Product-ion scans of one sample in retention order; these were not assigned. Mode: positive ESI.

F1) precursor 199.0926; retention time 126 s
- LARGE [above 33% of base peak]: 199.0913
- MEDIUM [8-33%]: 181.0821 176.9742 156.9550 149.0538
- SMALL [below 8%]: 158.9591 157.9935 155.1003 137.0597 95.0455

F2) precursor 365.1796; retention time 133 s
- LARGE [above 33% of base peak]: 365.1758
- MEDIUM [8-33%]: 348.1720 347.1669 167.0673
- SMALL [below 8%]: 311.1803 277.0920 275.0835 251.0800 233.1207 225.1982

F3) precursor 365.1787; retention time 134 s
- LARGE [above 33% of base peak]: 365.1747
- MEDIUM [8-33%]: 347.1667
- SMALL [below 8%]: 345.1782 281.0865 264.0802 244.1014 218.0884 193.0713 187.0309 157.0679

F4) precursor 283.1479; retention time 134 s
- LARGE [above 33% of base peak]: 283.1501
- MEDIUM [8-33%]: 281.1316 265.1415 181.0426
- SMALL [below 8%]: 253.0798 229.1305 225.1277 210.0742 137.0597 131.9668

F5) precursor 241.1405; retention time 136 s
- LARGE [above 33% of base peak]: 241.1383
- MEDIUM [8-33%]: 235.0136 231.1154 219.0327 207.1367 189.1184 155.0194 125.0576
- SMALL [below 8%]: 165.0824 152.8968

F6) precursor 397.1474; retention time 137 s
- LARGE [above 33% of base peak]: 397.1472
- MEDIUM [8-33%]: 235.0925
- SMALL [below 8%]: 376.9974 337.1086 281.0809 259.0904 225.1017 202.0493 193.0760 185.0812

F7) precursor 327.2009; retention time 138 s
- LARGE [above 33% of base peak]: 327.2038 133.0825 89.0550
- MEDIUM [8-33%]: 325.1605 283.1767 229.0719 221.1350 178.1167 177.1113 134.0862

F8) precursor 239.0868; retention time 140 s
- LARGE [above 33% of base peak]: 239.0868
- MEDIUM [8-33%]: 229.0222 214.9091 184.1360 175.0860 163.0708 139.0374 111.0733
- SMALL [below 8%]: 180.9465 144.8157

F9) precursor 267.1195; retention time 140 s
- LARGE [above 33% of base peak]: 267.1218 249.1111
- MEDIUM [8-33%]: 231.0962 231.0630 228.0776 209.1539 196.9713 171.0801 159.0780 128.0633

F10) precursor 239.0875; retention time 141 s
- LARGE [above 33% of base peak]: 239.0849 167.0724
- MEDIUM [8-33%]: 215.0300 211.0514 191.1356 180.1347 155.1038 135.0712 133.0493 99.0387

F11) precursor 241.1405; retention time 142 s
- LARGE [above 33% of base peak]: 241.1405 126.0506
- SMALL [below 8%]: 224.1240 223.1376 223.0956 222.1147 156.0811 152.0523 121.1039 97.0218

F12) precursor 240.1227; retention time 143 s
- LARGE [above 33% of base peak]: 240.1223
- MEDIUM [8-33%]: 126.0519
- SMALL [below 8%]: 174.9626 169.0683 165.0848 147.0384 127.0510 99.0363 97.0499 89.0517

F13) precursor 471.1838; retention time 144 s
- LARGE [above 33% of base peak]: 471.1847 283.1512 283.1158
- MEDIUM [8-33%]: 469.1997 468.1926 320.1011 284.1533 282.1396 281.1354 265.1399

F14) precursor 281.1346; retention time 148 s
- LARGE [above 33% of base peak]: 281.1347
- MEDIUM [8-33%]: 265.1388
- SMALL [below 8%]: 266.1663 265.1854 264.1121 207.1369 196.9809 180.0689 154.0570 139.0418

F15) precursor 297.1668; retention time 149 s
- LARGE [above 33% of base peak]: 297.1678
- MEDIUM [8-33%]: 295.1095
- SMALL [below 8%]: 295.1553 281.0911 279.1225 267.1027 237.0288 210.1036 170.0464 105.0285

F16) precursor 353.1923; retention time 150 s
- LARGE [above 33% of base peak]: 353.1933
- MEDIUM [8-33%]: 351.2070 351.1750 351.1352 259.1017
- SMALL [below 8%]: 351.0700 327.1497 264.1400 250.0414 221.1399

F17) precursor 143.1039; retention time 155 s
- LARGE [above 33% of base peak]: 125.0934 83.0798
- MEDIUM [8-33%]: 143.1036 141.0535 140.0569 97.0951
- SMALL [below 8%]: 126.0958 90.9441 85.0570 74.9285

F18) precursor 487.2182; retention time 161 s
- LARGE [above 33% of base peak]: 487.2146
- MEDIUM [8-33%]: 485.2738 485.2039 267.1583 265.1423 247.0906
- SMALL [below 8%]: 357.1413 335.0979 326.0823 164.0772

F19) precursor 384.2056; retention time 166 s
- LARGE [above 33% of base peak]: 384.2030
- MEDIUM [8-33%]: 382.1851 365.1958
- SMALL [below 8%]: 381.6951 223.0890 221.1586 171.1125 143.0920 125.0587 121.0606

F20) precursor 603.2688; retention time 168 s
- LARGE [above 33% of base peak]: 415.1633
- MEDIUM [8-33%]: 416.1664 263.0788 245.0681
- SMALL [below 8%]: 417.1691

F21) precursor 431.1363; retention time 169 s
- LARGE [above 33% of base peak]: 431.1376 429.1529 428.7327 261.0409
- MEDIUM [8-33%]: 413.1269 412.1129 279.0533 262.0482 243.0327 225.0230

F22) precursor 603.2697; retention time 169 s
- LARGE [above 33% of base peak]: 415.1643
- MEDIUM [8-33%]: 416.1673 291.1175 263.0768
- SMALL [below 8%]: 417.1827 337.1008 307.1469 245.0677 227.0622 181.0484

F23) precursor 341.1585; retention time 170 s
- LARGE [above 33% of base peak]: 170.0545 169.0469
- MEDIUM [8-33%]: 341.1584 339.1790 305.1349 291.1228 163.0720
- SMALL [below 8%]: 153.0496 127.0362 105.0284

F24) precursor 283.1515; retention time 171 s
- LARGE [above 33% of base peak]: 283.1512
- MEDIUM [8-33%]: 281.1352 267.0813 195.0902 165.0866 156.0080 151.0973 141.0472 99.0402
- SMALL [below 8%]: 170.0977

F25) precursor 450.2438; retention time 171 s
- LARGE [above 33% of base peak]: 450.2424
- SMALL [below 8%]: 448.2390 448.1981 447.2453 370.1291 365.7046 328.9966 243.1061 166.0880 146.0900

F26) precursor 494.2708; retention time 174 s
- LARGE [above 33% of base peak]: 494.2713
- MEDIUM [8-33%]: 491.2619 313.0931 295.0871 283.1495 185.0772 151.0358
- SMALL [below 8%]: 397.6537 315.1100 133.0811

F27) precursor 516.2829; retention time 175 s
- LARGE [above 33% of base peak]: 516.2837
- MEDIUM [8-33%]: 513.2708 307.1537 254.1451 211.1694 209.1526 191.1397 144.0709
- SMALL [below 8%]: 305.1290 119.0827

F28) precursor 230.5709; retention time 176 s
- LARGE [above 33% of base peak]: 215.0212 197.0110 105.0292
- MEDIUM [8-33%]: 225.0634 207.0532 178.9991 163.0233 160.9903 150.0598 149.0572

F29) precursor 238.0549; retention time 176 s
- LARGE [above 33% of base peak]: 149.0567 105.0297
- MEDIUM [8-33%]: 212.9831 200.9826 182.9727 150.0586
- SMALL [below 8%]: 230.9893 213.9899 194.9719 106.0326

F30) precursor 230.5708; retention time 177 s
- LARGE [above 33% of base peak]: 215.0213 197.0105 179.0017 105.0283
- MEDIUM [8-33%]: 225.0641 207.0523 181.0375 163.0253 160.9893 149.0563

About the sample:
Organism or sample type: Homo sapiens
Instrument: maXis
Study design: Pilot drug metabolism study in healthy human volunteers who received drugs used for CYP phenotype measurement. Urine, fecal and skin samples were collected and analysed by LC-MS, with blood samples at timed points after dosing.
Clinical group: healthy
Material: skin
Project: DrugMetabolism
Accession: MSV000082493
